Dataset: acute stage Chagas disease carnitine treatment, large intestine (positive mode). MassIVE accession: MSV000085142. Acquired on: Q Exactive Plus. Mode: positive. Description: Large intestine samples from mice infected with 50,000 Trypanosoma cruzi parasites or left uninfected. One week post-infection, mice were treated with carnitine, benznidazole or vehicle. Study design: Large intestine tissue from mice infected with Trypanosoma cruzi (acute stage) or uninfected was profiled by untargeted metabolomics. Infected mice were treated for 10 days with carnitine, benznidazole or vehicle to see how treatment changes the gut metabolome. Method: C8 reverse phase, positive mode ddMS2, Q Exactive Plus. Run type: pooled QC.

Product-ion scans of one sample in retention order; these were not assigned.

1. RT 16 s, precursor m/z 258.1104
60.081 / 8
70.066 / 3
71.074 / 2
84.081 / 3
86.097 / 17
98.984 / 2
104.107 / 100
105.111 / 5
125.000 / 23
129.102 / 1
184.073 / 10
258.110 / 24

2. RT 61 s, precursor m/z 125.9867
67.935 / 3
80.050 / 4
81.034 / 3
81.070 / 5
82.066 / 5
84.045 / 3
84.960 / 100
96.045 / 3
102.971 / 5
108.012 / 5
109.029 / 3
110.024 / 4
124.039 / 40
124.087 / 3

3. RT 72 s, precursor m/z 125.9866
56.965 / 2
67.935 / 3
80.050 / 5
81.070 / 4
82.066 / 4
84.045 / 2
84.960 / 100
96.045 / 3
102.971 / 5
108.011 / 3
109.029 / 3
110.024 / 3
124.039 / 29
124.087 / 3

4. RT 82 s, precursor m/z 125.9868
56.965 / 2
67.935 / 3
80.050 / 3
81.070 / 4
82.066 / 3
84.045 / 2
84.960 / 100
96.045 / 2
102.971 / 5
108.012 / 2
109.029 / 3
110.024 / 2
124.039 / 26
124.087 / 4

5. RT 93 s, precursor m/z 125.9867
56.965 / 3
67.935 / 3
71.952 / 2
79.055 / 2
80.050 / 3
81.070 / 3
82.066 / 3
84.960 / 100
96.045 / 2
102.970 / 5
109.029 / 2
110.024 / 2
124.039 / 21
124.087 / 3

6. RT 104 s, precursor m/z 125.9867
56.965 / 2
67.935 / 3
71.952 / 2
80.050 / 3
81.070 / 4
82.066 / 4
84.045 / 2
84.960 / 100
102.971 / 5
108.012 / 2
109.029 / 3
110.024 / 3
124.039 / 22
124.087 / 3

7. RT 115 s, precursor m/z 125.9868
56.965 / 2
67.935 / 3
80.050 / 3
81.034 / 2
81.070 / 4
82.066 / 4
84.960 / 100
96.045 / 2
102.971 / 5
108.011 / 2
109.028 / 3
110.024 / 3
124.039 / 20
124.087 / 3

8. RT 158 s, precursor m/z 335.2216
55.055 / 53
67.055 / 100
79.055 / 59
81.070 / 89
91.055 / 82
93.070 / 79
95.086 / 63
105.070 / 66
117.070 / 50
119.086 / 52
131.086 / 57
299.200 / 63
317.209 / 60
335.220 / 74

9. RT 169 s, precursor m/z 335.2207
55.055 / 13
67.055 / 25
69.070 / 16
79.055 / 20
81.070 / 26
91.055 / 19
93.070 / 21
95.086 / 20
105.070 / 17
107.086 / 14
119.086 / 14
299.201 / 18
317.211 / 27
335.219 / 100

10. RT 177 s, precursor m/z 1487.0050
104.107 / 74
105.110 / 3
125.000 / 21
184.073 / 100
185.077 / 4
313.273 / 3
478.329 / 6
496.339 / 73
497.343 / 13
510.355 / 2
599.439 / 5
991.671 / 51
992.674 / 20
993.678 / 2

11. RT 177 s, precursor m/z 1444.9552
104.107 / 87
105.111 / 4
125.000 / 22
184.073 / 100
185.077 / 4
313.273 / 3
459.248 / 5
478.329 / 6
496.339 / 67
497.342 / 16
518.321 / 7
522.355 / 4
991.671 / 39
992.674 / 16

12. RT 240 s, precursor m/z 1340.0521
93.070 / 3
95.086 / 5
105.070 / 3
119.086 / 3
146.982 / 31
184.073 / 3
313.272 / 2
621.484 / 13
622.488 / 4
745.476 / 35
746.480 / 11
804.549 / 100
805.553 / 38
806.554 / 5

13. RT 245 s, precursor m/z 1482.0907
104.107 / 2
125.000 / 21
146.982 / 2
184.073 / 100
185.077 / 4
725.556 / 2
732.552 / 5
733.557 / 2
756.551 / 1
758.567 / 21
759.571 / 7
780.549 / 2

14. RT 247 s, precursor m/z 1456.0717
104.107 / 2
125.000 / 18
146.982 / 2
184.073 / 100
185.077 / 5
706.535 / 4
707.537 / 1
725.553 / 1
732.552 / 15
733.555 / 5
780.548 / 2

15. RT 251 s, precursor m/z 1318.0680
91.055 / 1
93.070 / 2
95.086 / 7
109.101 / 3
146.982 / 35
184.073 / 2
575.503 / 2
597.485 / 8
598.487 / 3
721.476 / 27
722.479 / 9
780.549 / 100
781.552 / 37
782.556 / 5

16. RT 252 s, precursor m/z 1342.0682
93.070 / 4
95.086 / 7
105.070 / 4
109.101 / 3
146.982 / 38
621.483 / 12
622.487 / 4
745.477 / 33
746.480 / 12
747.490 / 9
780.547 / 3
804.549 / 100
805.553 / 37
806.564 / 33

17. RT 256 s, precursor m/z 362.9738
59.991 / 20
61.987 / 3
72.081 / 5
88.022 / 69
89.025 / 4
90.018 / 9
116.053 / 100
117.057 / 9
118.049 / 14
184.073 / 3
231.971 / 8
254.987 / 3
360.977 / 35
362.974 / 15

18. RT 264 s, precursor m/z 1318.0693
93.070 / 2
95.086 / 10
109.101 / 5
146.982 / 39
184.073 / 7
575.498 / 2
597.486 / 9
721.476 / 26
722.481 / 9
723.475 / 1
780.549 / 100
781.416 / 1
781.553 / 36
782.558 / 10

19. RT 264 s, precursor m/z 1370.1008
95.086 / 7
105.070 / 3
146.982 / 34
184.073 / 7
649.515 / 14
650.517 / 4
773.507 / 32
774.511 / 12
780.551 / 4
830.573 / 4
831.559 / 3
832.581 / 100
833.584 / 42
834.587 / 5

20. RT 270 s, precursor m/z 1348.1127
95.086 / 10
146.982 / 57
184.073 / 6
599.501 / 6
721.477 / 9
722.483 / 7
723.491 / 25
724.493 / 8
756.549 / 19
757.553 / 9
780.549 / 30
781.551 / 22
782.563 / 100
783.567 / 37

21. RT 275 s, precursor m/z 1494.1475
104.107 / 2
125.000 / 23
184.073 / 100
185.077 / 5
198.089 / 1
734.568 / 11
735.571 / 4
758.566 / 2
759.570 / 1
760.582 / 10
761.585 / 3
1492.130 / 1
1494.143 / 8

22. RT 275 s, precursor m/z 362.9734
59.991 / 20
61.987 / 3
72.081 / 5
88.022 / 66
89.025 / 4
90.018 / 9
116.053 / 100
117.057 / 10
118.049 / 12
184.073 / 2
231.970 / 9
254.986 / 3
360.977 / 36
362.973 / 16

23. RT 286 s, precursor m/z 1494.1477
104.107 / 2
125.000 / 21
146.982 / 1
184.073 / 100
185.077 / 5
198.089 / 1
734.568 / 12
735.572 / 5
758.566 / 2
759.568 / 1
760.583 / 11
761.586 / 4
1492.132 / 1
1494.144 / 9

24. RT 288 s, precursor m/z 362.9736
59.991 / 20
61.987 / 3
72.081 / 6
88.022 / 66
89.025 / 3
90.018 / 8
116.053 / 100
117.057 / 10
118.049 / 13
184.073 / 2
231.970 / 10
254.986 / 4
360.977 / 44
362.973 / 14

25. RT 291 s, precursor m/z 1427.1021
146.982 / 61
184.073 / 25
599.502 / 8
723.491 / 29
724.496 / 10
749.507 / 8
782.564 / 100
783.568 / 43
784.569 / 8
808.579 / 30
809.584 / 14
832.579 / 19
833.583 / 11
834.588 / 10

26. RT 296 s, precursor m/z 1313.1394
146.982 / 1
666.583 / 1
667.525 / 15
668.596 / 100
669.598 / 28
670.600 / 2

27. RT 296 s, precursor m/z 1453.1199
125.000 / 12
146.982 / 44
184.073 / 61
625.516 / 8
734.567 / 4
749.506 / 28
750.507 / 7
782.564 / 8
806.561 / 12
807.565 / 6
808.581 / 100
809.583 / 28
832.580 / 9
833.585 / 5

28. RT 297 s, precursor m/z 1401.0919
109.101 / 4
146.982 / 46
573.485 / 6
697.476 / 24
698.479 / 6
723.491 / 5
754.538 / 5
756.549 / 100
757.552 / 25
780.549 / 4
782.564 / 20
783.569 / 5
806.563 / 3
808.580 / 10

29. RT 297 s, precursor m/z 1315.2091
146.982 / 2
667.526 / 4
668.596 / 100
669.598 / 60
670.601 / 13
671.606 / 1
782.568 / 1

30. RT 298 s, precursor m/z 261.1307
56.901 / 2
57.071 / 14
136.085 / 2
164.838 / 2
205.122 / 4
241.153 / 4
259.170 / 16
261.130 / 100
